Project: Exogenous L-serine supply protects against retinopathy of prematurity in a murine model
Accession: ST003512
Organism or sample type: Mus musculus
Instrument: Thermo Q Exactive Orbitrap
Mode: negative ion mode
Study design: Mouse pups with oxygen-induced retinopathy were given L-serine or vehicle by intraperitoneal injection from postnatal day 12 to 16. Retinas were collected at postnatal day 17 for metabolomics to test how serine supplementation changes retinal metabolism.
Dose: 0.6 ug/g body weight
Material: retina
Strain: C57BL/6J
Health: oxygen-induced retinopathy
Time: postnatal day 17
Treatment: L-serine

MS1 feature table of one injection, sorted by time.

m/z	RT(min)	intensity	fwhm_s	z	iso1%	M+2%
138.092	22.63	5.0e4	20	-	-	-
156.076	22.63	1.4e4	26	-	-	-
221.067	22.65	1.9e4	20	-	-	-
94.962	22.68	2.9e4	13	-	-	-
145.051	22.72	1.3e4	42	-	-	-
134.046	22.97	1.2e4	10	-	-	-
94.996	23.09	3.2e4	7	-	-	-
94.962	23.09	2.7e4	21	-	-	-
120.019	23.18	2.7e4	14	-	-	-
94.963	23.18	1.6e4	8	-	-	-
94.995	23.25	2.0e4	7	-	-	-
94.963	23.28	3.3e4	28	-	-	-
159.112	23.32	9.8e4	21	1	7	-
94.996	23.34	3.4e4	5	-	-	-
156.943	23.34	1.6e4	22	-	-	-
212.833	23.51	1.3e4	202	-	-	-
198.864	23.60	1.6e4	163	-	-	-
205.831	23.62	1.3e4	88	-	-	-
156.942	23.69	1.3e4	25	-	-	-
120.019	23.76	2.9e4	39	-	-	-
94.996	23.85	3.7e4	11	-	-	-
156.943	23.85	2.5e4	35	-	-	-
145.050	23.87	1.3e4	12	-	-	-
195.050	23.92	4.1e4	124	-	-	-
95.984	23.94	5.2e4	6	-	-	-
156.943	23.94	2.5e4	12	-	-	-
254.873	23.94	1.6e4	185	-	-	-
95.984	24.08	4.9e4	19	-	-	-
254.862	24.20	1.5e4	144	-	-	-
94.995	24.29	2.7e4	7	-	-	-
145.050	24.31	1.3e4	36	-	-	-
156.943	24.34	3.5e4	28	-	-	-
95.984	24.41	3.8e4	37	-	-	-
172.998	24.47	1.4e4	12	-	-	-
156.943	24.52	3.4e4	18	-	-	-
195.904	24.52	2.0e4	93	1	12	-
94.996	24.54	4.0e4	40	-	-	-
94.963	24.57	3.6e4	15	-	-	-
156.943	24.66	4.2e4	18	-	-	-
134.046	24.84	1.4e4	29	-	-	-
95.984	24.89	3.6e4	30	-	-	-
156.943	24.94	4.0e4	8	-	-	-
172.916	24.94	1.7e4	17	-	-	-
112.050	25.01	2.9e4	148	-	-	-
172.915	25.05	3.9e4	35	-	-	-
272.882	25.17	1.7e4	243	-	-	-
172.916	25.23	3.7e4	11	-	-	-
94.962	25.26	4.0e4	15	-	-	-
94.996	25.28	4.1e4	15	-	-	-
172.997	25.33	1.8e4	24	-	-	-
172.915	25.35	3.7e4	11	-	-	-
94.963	25.35	3.5e4	7	-	-	-
120.019	25.35	2.9e4	97	-	-	-
178.982	25.37	2.8e4	130	-	-	-
94.995	25.39	3.0e4	7	-	-	-
194.938	25.46	5.3e4	70	-	-	-
95.984	25.46	1.7e4	14	-	-	-
130.040	25.46	1.2e4	46	-	-	-
107.043	25.49	1.6e4	80	-	-	-
157.050	25.49	1.2e4	77	-	-	-
94.996	25.51	4.1e4	14	-	-	-
94.962	25.58	4.0e4	6	-	-	-
172.915	25.63	3.8e4	14	-	-	-
194.938	25.65	5.7e4	8	-	-	-
95.984	25.65	1.7e4	24	-	-	-
134.046	25.70	1.3e4	14	-	-	-
172.916	25.74	3.8e4	7	-	-	-
94.963	25.74	3.7e4	24	-	-	-
94.996	25.83	4.2e4	19	-	-	-
176.928	25.83	1.1e4	14	-	-	-
136.935	25.88	1.7e4	83	-	-	-
172.997	25.93	1.9e4	29	-	-	-
194.938	25.97	6.3e4	25	-	-	-
145.050	26.02	2.7e4	69	-	-	-
175.061	26.02	1.3e4	26	-	-	-
94.962	26.04	3.7e4	11	1	7	-
131.035	26.04	2.1e4	73	-	-	-
156.943	26.07	5.7e4	50	-	-	-
176.928	26.07	1.2e4	13	-	-	-
78.966	26.13	4.2e4	399	-	-	-
94.996	26.13	4.0e4	10	-	-	-
194.938	26.16	6.3e4	5	-	-	-
172.915	26.16	4.2e4	12	-	-	-
172.998	26.18	1.7e4	7	-	-	-
120.015	26.27	4.6e4	237	-	-	-
94.962	26.27	4.2e4	22	-	-	-
194.938	26.43	6.5e4	8	-	-	-
94.996	26.48	4.3e4	22	-	-	-
120.019	26.48	3.0e4	43	-	-	-
156.943	26.61	5.9e4	33	-	-	-
94.996	26.61	4.3e4	15	-	-	-
145.050	26.61	1.4e4	18	-	-	-
172.997	26.71	2.3e4	34	-	-	-
94.996	26.78	1.8e4	7	-	-	-
172.915	26.80	4.4e4	5	-	-	-
94.963	26.80	4.2e4	36	-	-	-
156.943	26.87	7.4e4	18	-	-	-
194.938	26.89	8.5e4	12	-	-	-
147.028	26.89	1.1e4	11	-	-	-
172.916	26.91	3.3e4	8	-	-	-
136.935	26.96	1.7e4	48	-	-	-
94.962	27.05	4.1e4	10	-	-	-
172.915	27.07	3.4e4	8	-	-	-
172.999	27.10	1.7e4	11	-	-	-
94.963	27.12	3.9e4	7	-	-	-
194.938	27.14	8.1e4	19	-	-	-
94.996	27.17	4.2e4	13	-	-	-
136.935	27.28	1.7e4	17	-	-	-
196.934	27.28	1.4e4	144	-	-	-
94.996	27.31	4.4e4	7	-	-	-
172.997	27.31	2.4e4	17	-	-	-
154.981	27.31	1.3e4	35	-	-	-
172.916	27.37	4.2e4	18	-	-	-
172.998	27.44	2.4e4	8	-	-	-
136.935	27.44	1.7e4	26	-	-	-
156.942	27.49	8.0e4	124	-	-	-
94.962	27.49	4.2e4	8	-	-	-
94.996	27.49	3.3e4	5	-	-	-
176.928	27.49	1.5e4	91	-	-	-
94.996	27.56	4.4e4	14	-	-	-
172.916	27.72	4.0e4	5	-	-	-
94.996	27.72	3.5e4	14	-	-	-
176.928	27.72	1.6e4	26	-	-	-
94.996	27.79	4.2e4	5	-	-	-
172.997	27.79	2.4e4	7	-	-	-
94.996	27.88	4.3e4	10	-	-	-
109.039	27.90	7.4e4	22	1	5	-
120.019	27.92	3.2e4	11	-	-	-
94.962	27.92	3.0e4	8	-	-	-
196.934	27.97	1.6e4	147	-	-	-
94.963	28.02	4.1e4	21	-	-	-
172.915	28.04	4.2e4	8	-	-	-
149.045	28.04	1.1e4	11	-	-	-
172.916	28.06	3.3e4	11	-	-	-
94.996	28.11	4.3e4	10	-	-	-
176.928	28.13	1.5e4	8	-	-	-
157.050	28.15	1.2e4	91	-	-	-
94.962	28.22	4.3e4	10	-	-	-
172.915	28.22	3.8e4	7	-	-	-
154.981	28.29	1.3e4	44	-	-	-
107.035	28.31	8.8e4	90	-	-	-
132.055	28.31	3.4e4	90	-	-	-
145.050	28.31	2.7e4	88	-	-	-
92.024	28.31	2.2e4	79	-	-	-
94.996	28.43	4.3e4	17	-	-	-
172.997	28.43	2.4e4	18	-	-	-
176.928	28.43	1.7e4	25	-	-	-
172.916	28.55	4.1e4	25	-	-	-
94.963	28.55	4.1e4	10	-	-	-
172.999	28.55	2.0e4	18	-	-	-
134.034	28.57	2.0e4	88	-	-	-
121.039	28.59	1.5e4	90	-	-	-
107.024	28.62	1.4e4	80	-	-	-
94.996	28.64	4.4e4	21	-	-	-
94.995	28.66	2.9e4	10	-	-	-
172.915	28.66	2.7e4	19	-	-	-
131.035	28.66	1.9e4	88	-	-	-
154.911	28.66	1.4e4	19	-	-	-
120.055	28.68	1.6e4	91	-	-	-
105.044	28.68	1.4e4	90	-	-	-
95.024	28.68	1.2e4	94	-	-	-
120.019	28.71	3.1e4	74	-	-	-
94.963	28.73	3.5e4	5	-	-	-
175.061	28.73	1.3e4	48	-	-	-
118.040	28.75	1.5e4	73	-	-	-
94.962	28.80	3.9e4	5	-	-	-
136.935	28.84	2.0e4	81	-	-	-
108.019	29.05	1.6e4	88	-	-	-
171.066	29.05	1.2e4	11	-	-	-
94.996	29.10	4.5e4	5	-	-	-
125.034	29.21	1.2e4	80	-	-	-
122.034	29.23	3.9e4	79	-	-	-
163.061	29.23	3.2e4	90	-	-	-
136.050	29.23	2.8e4	90	-	-	-
154.912	29.23	1.3e4	32	-	-	-
94.996	29.26	4.0e4	26	-	-	-
91.029	29.26	3.2e4	90	-	-	-
133.050	29.26	1.3e4	81	-	-	-
124.050	29.26	1.3e4	90	-	-	-
123.055	29.26	1.3e4	81	-	-	-
148.050	29.28	3.0e4	90	-	-	-
195.938	29.35	1.2e4	204	-	-	-
94.996	29.44	4.5e4	12	-	-	-
136.935	29.44	2.1e4	22	-	-	-
176.928	29.58	1.9e4	55	-	-	-
94.996	29.69	4.3e4	25	-	-	-
136.935	29.74	1.9e4	21	-	-	-
